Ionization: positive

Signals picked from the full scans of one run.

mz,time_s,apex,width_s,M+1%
498.470,946,3.2e1,9,-
938.504,946,3.1e1,4,-
341.917,946,2.9e1,12,-
549.493,946,2.6e1,5,-
140.966,946,2.2e1,4,-
492.422,946,2.0e1,5,-
559.350,946,1.6e1,4,-
712.618,946,1.4e1,4,-
313.893,946,1.3e1,11,-
354.180,947,8.1e1,5,-
552.515,947,8.0e1,30,-
618.558,947,5.1e1,16,-
937.521,947,3.7e1,5,-
595.558,947,3.1e1,6,-
715.140,947,2.8e1,6,-
675.609,947,2.1e1,9,-
967.478,947,1.8e1,6,-
631.574,947,1.7e1,6,-
529.350,947,5.8e1,5,-
406.311,947,5.0e1,3,-
616.533,947,4.8e1,3,-
413.249,947,4.0e1,8,-
638.610,947,3.3e1,3,-
511.469,947,2.6e1,5,-
542.535,947,2.2e1,4,-
163.992,947,2.2e1,6,-
727.325,947,1.8e1,4,-
182.970,948,8.1e1,5,-
588.511,948,5.3e1,4,-
522.474,948,5.1e1,14,-
565.516,948,4.3e1,8,-
145.958,948,3.7e1,11,-
649.605,948,2.4e1,5,-
814.471,948,2.0e1,4,-
657.361,948,1.7e1,5,-
610.578,948,4.3e1,8,-
556.532,948,2.7e1,11,-
505.216,948,2.5e1,8,-
568.548,949,5.9e1,5,-
540.508,949,5.3e1,4,-
630.562,949,3.6e1,8,-
558.474,949,3.1e1,9,-
499.471,949,1.4e1,3,-
550.501,949,7.7e1,51,-
538.500,949,6.9e1,10,-
510.474,949,4.8e1,4,-
648.597,949,4.2e1,7,-
593.549,949,4.1e1,5,-
535.458,949,2.9e1,7,-
537.479,949,2.8e1,5,-
690.624,949,2.7e1,4,-
666.640,949,2.5e1,5,-
494.443,950,3.3e1,12,-
549.480,950,2.5e1,5,-
471.315,950,2.3e1,3,-
704.660,950,2.1e1,3,-
544.452,950,1.8e1,5,-
186.975,950,4.3e1,8,-
534.470,950,4.3e1,12,-
569.539,950,2.9e1,3,-
715.150,950,2.3e1,4,-
576.512,951,6.8e1,9,-
622.584,951,6.2e1,13,-
536.488,951,6.1e1,23,-
574.497,951,4.7e1,6,-
660.596,951,3.9e1,8,47
464.390,951,1.6e1,4,-
540.513,951,6.0e1,14,-
646.584,951,4.7e1,11,-
243.875,951,3.4e1,5,-
241.879,951,2.2e1,4,-
419.313,951,1.3e1,4,-
590.528,952,6.7e1,29,-
588.521,952,5.0e1,6,-
427.265,952,2.3e1,5,-
554.534,952,6.3e1,14,-
593.542,952,4.5e1,6,-
630.561,952,4.2e1,5,-
537.488,952,3.1e1,10,-
595.552,952,3.0e1,4,-
633.569,952,3.0e1,7,-
927.177,952,2.5e1,5,-
101.511,952,2.1e1,6,-
513.482,952,1.7e1,5,-
691.638,952,1.4e1,4,-
564.515,953,7.6e1,5,-
552.519,953,7.5e1,10,-
485.317,953,5.7e1,10,-
582.560,953,5.5e1,4,43
616.539,953,5.1e1,22,-
577.518,953,3.4e1,8,-
615.541,953,1.8e1,6,-
138.983,953,1.7e1,4,-
380.194,953,4.9e1,4,-
510.466,953,4.6e1,5,-
140.997,953,3.9e1,3,-
378.197,953,3.3e1,3,-
684.595,953,2.3e1,7,-
381.203,953,2.3e1,2,-
662.610,954,3.9e1,4,-
672.599,954,2.6e1,8,-
654.566,954,2.0e1,4,-
619.394,954,1.9e1,2,-
182.188,954,1.7e1,4,-
783.508,954,1.4e1,7,-
526.498,954,4.9e1,13,-
702.644,954,2.4e1,6,-
102.133,954,1.5e1,8,-
737.428,955,5.6e1,6,-
582.551,955,5.3e1,5,-
498.482,955,3.3e1,5,-
618.566,955,5.4e1,8,47
397.268,955,4.4e1,5,-
146.981,955,3.3e1,10,-
605.555,955,3.3e1,3,-
245.871,955,1.5e1,6,-
215.124,955,1.5e1,5,-
648.604,956,4.6e1,4,-
579.519,956,3.9e1,3,-
223.986,956,3.2e1,12,-
441.289,956,7.9e1,10,34
186.972,956,4.3e1,9,-
546.464,956,4.0e1,9,-
523.471,956,2.3e1,8,-
514.493,956,2.3e1,7,-
525.485,956,2.2e1,7,-
670.580,956,2.1e1,5,-
522.479,957,4.5e1,6,-
611.434,957,4.0e1,6,-
555.532,957,3.2e1,5,-
564.511,957,8.0e1,4,-
630.551,957,4.7e1,9,-
658.575,957,2.8e1,4,-
773.467,957,2.8e1,7,-
625.615,957,2.1e1,13,-
538.498,958,6.3e1,17,49
536.478,958,5.5e1,7,-
650.612,958,4.6e1,9,-
498.460,958,2.4e1,6,-
774.455,958,1.4e1,6,-
648.592,958,5.3e1,4,-
660.589,958,4.3e1,5,-
103.960,958,1.9e1,7,-
673.610,958,1.4e1,4,-
617.383,959,7.7e1,4,40
591.545,959,2.9e1,6,-
541.515,959,2.0e1,10,-
144.986,959,7.1e1,61,-
601.385,959,6.3e1,4,-
634.583,959,5.4e1,39,-
588.515,959,5.1e1,5,-
688.629,959,2.7e1,7,-
514.504,959,1.8e1,7,-
569.336,959,1.5e1,4,-
548.482,960,4.7e1,11,-
597.579,960,3.0e1,7,-
482.447,960,3.0e1,15,-
649.612,960,2.9e1,5,-
228.195,960,6.1e1,2,-
140.998,960,4.0e1,7,-
642.564,960,3.7e1,9,-
586.494,960,3.0e1,13,-
645.578,960,2.6e1,9,-
716.639,960,1.8e1,3,-
332.279,961,6.2e1,5,-
565.511,961,4.2e1,8,-
136.029,961,1.3e1,5,-
250.177,961,7.8e1,4,-
332.286,961,6.6e1,6,-
562.496,961,6.1e1,12,-
275.267,961,4.5e1,4,-
553.519,961,3.5e1,3,-
436.347,961,1.6e1,3,-
222.141,962,8.0e1,6,-
582.553,962,6.2e1,4,45
311.562,962,5.6e1,4,-
690.625,962,3.3e1,5,-
569.553,962,2.7e1,4,-
572.489,962,2.5e1,3,-
439.243,962,2.5e1,4,-
492.427,962,2.3e1,7,-
410.215,962,4.5e1,5,-
526.506,962,3.8e1,6,-
902.489,962,3.2e1,4,-
609.583,962,3.1e1,6,-
712.620,962,1.8e1,6,-
689.629,962,1.7e1,8,-
513.499,962,1.6e1,4,-
505.211,962,1.5e1,5,-
624.604,963,4.1e1,16,-
581.541,963,3.9e1,5,-
498.469,963,2.8e1,6,-
617.534,963,2.5e1,5,-
558.473,963,1.9e1,10,-
578.526,964,8.1e1,15,-
552.520,964,7.7e1,3,-
632.569,964,5.6e1,30,-
540.520,964,5.0e1,8,-
520.456,964,3.0e1,4,-
649.600,964,2.5e1,4,-
